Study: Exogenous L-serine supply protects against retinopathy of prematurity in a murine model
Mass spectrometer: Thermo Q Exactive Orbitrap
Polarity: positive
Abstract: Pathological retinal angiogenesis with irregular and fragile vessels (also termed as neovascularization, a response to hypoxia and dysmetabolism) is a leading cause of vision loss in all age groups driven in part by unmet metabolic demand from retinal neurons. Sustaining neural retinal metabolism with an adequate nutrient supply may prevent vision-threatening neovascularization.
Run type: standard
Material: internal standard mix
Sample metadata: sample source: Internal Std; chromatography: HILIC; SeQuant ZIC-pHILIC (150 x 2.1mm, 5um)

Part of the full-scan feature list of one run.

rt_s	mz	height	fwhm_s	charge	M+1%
1263	230.049	2.4e4	278	-	-
1263	266.865	7.1e3	12	-	-
1263	137.046	6.3e3	85	-	-
1263	293.115	6.3e3	14	-	-
1265	164.920	8.8e3	59	-	-
1265	173.128	6.5e3	11	-	-
1265	78.363	6.2e3	22	-	-
1266	151.011	1.0e4	311	-	-
1266	161.024	9.4e3	65	-	-
1268	230.053	3.4e4	277	-	-
1268	145.014	2.5e4	22	-	-
1268	95.061	1.4e4	39	-	-
1268	142.086	7.2e3	59	-	-
1268	187.144	6.2e3	95	-	-
1269	231.046	1.6e4	281	-	-
1272	280.899	7.4e3	61	-	-
1272	97.040	6.3e3	30	-	-
1273	328.833	7.3e3	51	-	-
1273	276.107	6.4e3	35	-	-
1273	252.996	6.3e3	59	-	-
1274	316.284	6.8e3	37	-	-
1274	129.054	6.1e3	21	-	-
1276	195.087	6.4e3	47	-	-
1277	131.118	2.7e4	48	-	-
1277	208.938	1.3e4	44	-	-
1277	314.885	1.0e4	52	-	-
1277	325.160	6.8e3	21	-	-
1277	111.081	6.2e3	30	-	-
1279	302.880	7.7e3	41	-	-
1279	264.888	6.8e3	47	-	-
1280	191.073	7.1e3	44	-	-
1280	267.108	6.4e3	50	-	-
1281	128.927	8.8e3	36	-	-
1281	296.917	6.5e3	35	-	-
1283	268.892	2.9e4	52	-	-
1283	164.930	2.8e4	55	-	-
1283	300.884	2.6e4	59	-	-
1283	308.885	1.6e4	43	-	-
1283	251.031	1.1e4	61	-	-
1283	246.076	6.4e3	65	-	-
